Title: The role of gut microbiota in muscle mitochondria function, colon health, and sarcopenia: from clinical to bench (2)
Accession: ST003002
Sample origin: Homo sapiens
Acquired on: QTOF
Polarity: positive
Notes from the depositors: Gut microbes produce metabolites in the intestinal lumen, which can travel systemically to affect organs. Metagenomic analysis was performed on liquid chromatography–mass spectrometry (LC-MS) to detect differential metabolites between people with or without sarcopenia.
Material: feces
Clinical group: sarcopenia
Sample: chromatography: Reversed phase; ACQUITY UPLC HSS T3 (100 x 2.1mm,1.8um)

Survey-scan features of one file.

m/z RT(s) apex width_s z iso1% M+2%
261.131 143 2.8e4 2 1 6 -
239.149 143 1.6e4 2 1 9 -
256.176 143 2.0e3 2 - - -
277.105 143 1.6e3 3 - - -
112.087 144 3.1e3 4 - - -
231.170 144 1.7e3 4 - - -
290.151 144 4.3e5 4 1 13 1
95.061 144 4.8e3 4 - - -
200.047 146 1.0e4 3 1 8 26
154.042 146 6.0e3 3 1 9 32
259.107 147 2.2e3 4 - - -
271.081 148 5.8e3 3 1 11 -
293.063 148 3.7e3 3 - - -
187.181 150 1.6e5 3 1 7 -
86.097 150 7.7e3 4 1 5 -
170.154 150 3.8e3 4 1 12 -
100.076 152 4.3e3 3 - - -
265.155 153 1.4e4 4 1 11 -
177.054 153 2.0e3 4 - - -
160.134 153 2.2e3 3 - - -
251.175 154 2.7e3 3 1 18 -
228.123 154 1.7e3 3 - - -
209.080 155 2.8e3 3 - - -
207.149 157 5.7e3 3 1 10 -
319.136 157 2.3e3 3 - - -
245.186 157 3.0e3 3 1 19 -
305.157 160 2.7e4 2 1 8 2
283.175 160 1.1e4 2 1 11 -
321.131 160 2.2e3 2 - - -
300.202 160 1.5e4 2 1 9 -
319.151 161 8.2e3 3 1 15 -
201.160 163 8.4e4 3 1 6 -
223.142 163 1.8e4 3 1 8 -
145.134 163 7.1e3 3 1 7 -
86.097 163 4.4e3 4 - - -
159.150 163 2.8e3 3 - - -
128.107 163 1.8e3 3 - - -
114.092 166 4.1e3 3 - - -
245.186 166 3.4e3 3 1 16 -
265.155 167 3.3e4 3 1 11 -
177.054 167 5.7e3 3 1 12 -
259.165 167 3.3e3 3 1 13 -
281.147 167 2.1e3 3 - - -
298.097 169 7.5e3 3 1 11 -
196.097 170 1.3e4 3 1 9 -
450.212 171 2.0e3 4 1 24 -
295.166 171 7.3e4 3 1 10 1
317.147 171 1.1e4 3 1 12 -
293.149 171 7.2e3 3 1 16 -
315.131 171 6.3e3 3 1 12 -
131.118 171 2.4e3 3 - - -
474.259 173 7.2e3 3 1 23 -
221.165 173 6.0e3 3 1 12 -
472.243 173 2.1e3 5 1 29 -
344.228 173 2.1e4 2 1 11 -
349.183 173 1.6e4 2 1 12 -
327.201 173 4.1e3 2 1 13 -
365.156 174 1.9e3 2 - - -
296.135 175 2.6e3 2 1 22 -
234.134 176 1.9e3 2 - - -
245.186 179 1.7e3 4 - - -
113.097 182 1.6e3 3 - - -
110.065 182 1.5e4 3 1 6 -
185.097 182 3.5e3 3 1 12 -
82.071 182 2.8e3 3 - - -
223.044 182 1.6e3 3 - - -
310.165 183 3.8e3 3 1 18 -
409.183 184 2.1e3 2 - - -
231.113 184 2.0e3 3 - - -
388.254 185 2.9e4 2 1 11 1
393.210 185 1.5e4 2 1 12 -
371.227 185 2.6e3 2 - - -
185.109 185 1.5e3 2 - - -
167.106 188 1.5e3 23 - - -
405.286 189 1.7e3 4 1 26 -
356.185 189 3.1e3 3 1 25 -
252.123 191 4.8e3 2 - - -
274.105 191 1.7e3 3 - - -
488.274 192 2.1e3 4 1 32 -
432.281 194 4.1e4 2 1 11 3
437.235 194 1.6e4 2 1 14 2
453.209 194 2.2e3 2 - - -
158.118 194 1.7e3 3 - - -
415.254 194 1.6e3 2 - - -
215.175 195 5.0e3 3 1 11 -
237.157 195 1.7e3 3 - - -
458.264 195 3.4e3 4 1 24 -
235.182 199 9.5e5 5 1 13 1
86.097 199 4.4e4 5 1 4 -
257.163 199 4.5e3 4 1 18 -
516.301 200 2.0e3 3 1 21 -
521.256 200 2.1e3 3 1 26 -
309.181 201 1.1e4 3 1 15 -
282.133 201 5.1e3 3 1 16 -
331.162 201 4.4e3 3 1 17 -
304.116 201 2.1e3 3 - - -
164.071 202 3.3e3 3 - - -
224.092 202 2.5e3 3 - - -
246.074 202 2.2e3 3 - - -
188.128 202 2.1e3 3 - - -
170.117 202 1.8e3 3 - - -
497.235 203 2.3e3 2 1 20 -
476.306 203 4.4e4 2 1 12 2
481.262 203 1.7e4 2 1 15 2
560.327 208 5.2e3 3 1 20 -
565.282 208 3.8e3 3 1 21 -
502.290 210 6.1e3 3 1 27 -
520.333 211 4.1e4 2 1 14 2
525.287 211 1.2e4 3 1 17 3
541.261 211 1.8e3 2 - - -
146.060 212 2.5e3 3 - - -
304.129 212 2.2e3 3 1 23 -
351.193 212 3.4e4 3 1 15 2
280.118 213 4.9e3 3 - - -
177.054 213 2.0e3 3 - - -
243.113 214 2.6e3 3 1 16 -
604.353 215 9.7e3 3 1 19 -
609.308 215 4.8e3 3 1 21 -
564.359 218 3.3e4 2 1 15 2
569.314 218 1.1e4 2 1 17 -
585.287 218 1.6e3 2 - - -
323.109 218 1.8e3 3 - - -
138.092 220 1.9e3 5 - - -
170.117 220 6.4e3 4 1 9 -
188.128 220 3.9e3 5 1 10 -
156.102 220 3.3e3 4 - - -
256.964 220 1.6e3 133 - - -
648.379 221 1.2e4 2 1 22 4
653.334 221 5.3e3 2 1 23 -
561.352 223 2.1e3 3 1 31 -
608.385 224 2.4e4 2 1 18 3
613.340 224 7.2e3 3 1 18 -
174.112 224 2.1e3 2 - - -
692.405 227 1.4e4 2 1 21 4
697.360 227 5.3e3 3 1 21 -
251.175 227 2.6e3 4 1 17 -
266.138 228 3.8e3 4 - - -
544.118 229 1.9e3 3 1 28 -
652.411 229 1.6e4 2 1 19 3
657.365 229 5.0e3 2 1 22 -
307.165 230 3.3e3 3 1 18 -
329.147 230 1.6e3 3 - - -
180.978 230 1.8e3 127 - - -
736.431 232 1.0e4 2 1 28 6
741.386 232 4.0e3 2 1 26 -
269.143 233 5.5e3 3 1 13 -
291.125 233 4.5e3 3 1 11 -
241.147 233 3.3e3 3 1 11 -
235.107 234 3.1e3 3 - - -
257.090 234 2.0e3 3 - - -
460.232 234 1.8e3 3 1 24 -
696.436 234 8.2e3 2 1 23 5
701.391 235 2.6e3 3 1 27 -
205.017 236 2.1e3 4 - - -
502.254 236 2.0e3 4 1 24 -
339.191 236 6.6e3 2 1 13 -
229.191 236 5.7e3 3 1 11 -
251.173 236 3.8e3 2 - - -
780.457 237 5.5e3 2 1 26 8
325.175 237 5.0e3 3 1 16 -
401.724 237 2.9e3 3 2 41 -
785.411 237 2.9e3 2 1 36 -
347.157 237 2.3e3 3 1 15 -
399.246 237 2.0e3 2 2 39 -
370.068 237 2.3e5 3 1 11 2
740.462 239 5.1e3 2 1 28 -
238.107 240 4.1e3 3 - - -
351.192 240 4.1e3 3 1 19 -
164.071 240 3.9e3 3 - - -
260.089 240 2.4e3 3 - - -
824.482 241 5.0e3 2 1 29 -
421.260 241 1.8e3 3 2 49 -
423.737 241 1.7e3 3 2 38 -
829.437 241 1.6e3 2 1 39 -
437.193 242 2.8e3 3 1 21 -
562.343 243 2.3e3 4 2 55 -
564.820 243 1.9e3 4 2 54 -
784.488 244 2.6e3 2 1 34 -
146.060 245 2.7e4 3 1 9 -
130.065 245 3.8e3 3 1 12 -
445.750 245 1.9e3 3 2 37 -
443.272 245 1.8e3 3 2 36 -
868.508 246 2.4e3 3 1 34 -
584.356 247 3.7e3 3 2 49 -
586.834 247 3.2e3 3 2 53 -
330.264 247 2.1e3 4 1 19 -
243.091 247 3.4e3 3 - - -
359.157 248 2.0e3 5 1 19 -
337.175 248 1.9e3 4 - - -
182.081 248 1.7e3 5 - - -
828.514 248 1.6e3 2 1 33 -
606.369 250 5.3e3 4 2 61 -
608.847 250 4.6e3 4 2 59 -
465.286 250 1.7e3 2 2 41 -
467.763 250 1.5e3 3 2 37 -
398.149 250 1.9e3 3 - - -
611.330 250 1.5e3 4 1 26 -
180.978 252 1.6e3 28 - - -
628.382 252 6.8e3 4 2 61 -
630.860 252 6.3e3 4 2 57 -
